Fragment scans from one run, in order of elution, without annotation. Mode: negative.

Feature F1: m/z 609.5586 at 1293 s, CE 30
[66.9064 307]; [88.0697 310]; [94.0087 331]; [115.1029 313]; [167.7955 336]; [215.0090 999]; [215.0207 474]; [252.2648 338]; [263.3074 334]; [302.8368 350]

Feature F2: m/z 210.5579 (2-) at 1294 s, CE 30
[60.6615 321]; [65.2662 304]; [112.9845 999]; [158.3154 329]; [167.1069 320]; [215.0043 843]; [296.3271 294]; [298.2511 310]; [331.3343 382]; [421.6024 303]

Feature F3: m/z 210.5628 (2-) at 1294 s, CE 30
[52.7820 540]; [82.0839 513]; [112.9844 804]; [149.1529 575]; [167.1066 616]; [214.6472 999]; [214.6573 811]; [238.7301 513]; [336.1084 584]; [400.6160 568]

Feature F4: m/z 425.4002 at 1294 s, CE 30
[59.0126 497]; [67.0917 313]; [110.9843 290]; [122.9608 368]; [135.8468 321]; [302.8283 629]; [327.0237 328]; [395.7116 357]; [425.3986 999]

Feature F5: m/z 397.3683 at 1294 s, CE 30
[54.9753 466]; [59.0127 752]; [81.9482 515]; [129.0760 508]; [150.0093 558]; [173.8467 485]; [225.1774 508]; [289.6884 485]; [302.8307 999]; [392.4072 538]

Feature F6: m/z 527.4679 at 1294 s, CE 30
[127.0341 359]; [198.8059 350]; [210.8430 999]; [223.9785 378]; [298.8910 398]; [302.8367 457]; [370.7394 367]; [492.3418 375]; [518.1422 418]; [527.4679 677]

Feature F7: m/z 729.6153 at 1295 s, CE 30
[55.5676 410]; [86.1784 458]; [87.4188 421]; [147.3416 464]; [165.3427 439]; [171.7119 420]; [214.6411 894]; [214.6521 999]; [352.8961 479]; [606.6336 438]

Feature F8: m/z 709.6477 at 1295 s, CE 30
[87.0544 338]; [124.1159 298]; [139.9176 307]; [174.2091 304]; [214.2242 348]; [302.8303 999]; [527.1439 364]; [530.5750 337]; [703.7285 347]

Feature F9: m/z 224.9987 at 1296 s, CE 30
[87.0208 219]; [98.0464 173]; [111.0054 999]; [111.0213 172]; [132.8446 192]; [135.9022 216]; [164.8948 253]; [170.1788 189]; [181.0073 449]; [224.9987 739]

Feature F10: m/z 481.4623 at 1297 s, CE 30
[59.0127 750]; [66.0686 523]; [88.9593 520]; [96.0733 534]; [123.0692 544]; [302.8321 644]; [304.8275 528]; [368.4071 556]; [409.3107 994]; [481.4620 999]

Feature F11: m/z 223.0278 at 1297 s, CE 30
[57.0149 144]; [84.0440 155]; [121.0892 133]; [146.8974 194]; [161.1792 141]; [161.8847 240]; [162.8927 412]; [164.1243 134]; [191.1948 134]; [223.0285 999]

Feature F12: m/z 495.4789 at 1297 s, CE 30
[80.9834 479]; [116.9016 523]; [197.0066 511]; [210.9897 955]; [211.0131 999]; [238.9389 598]; [262.7202 594]; [302.8204 671]; [418.8788 500]; [495.4749 529]

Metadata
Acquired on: Thermo Q Exactive HF-X Orbitrap
Preparation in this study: Cells treated 24 h, MTBE/methanol lipid extraction with SPLASH LIPIDOMIX internal standard; reversed phase C30 LC, Q Exactive HF-X, polarity switching, MS 200-1400 m/z.
Sample: method: data-dependent MS2, negative mode; run type: pooled QC; chromatography: Reversed phase; Thermo Accucore C30 (150 x 2.1mm,2.6um); material: Hep3B Cells
Project: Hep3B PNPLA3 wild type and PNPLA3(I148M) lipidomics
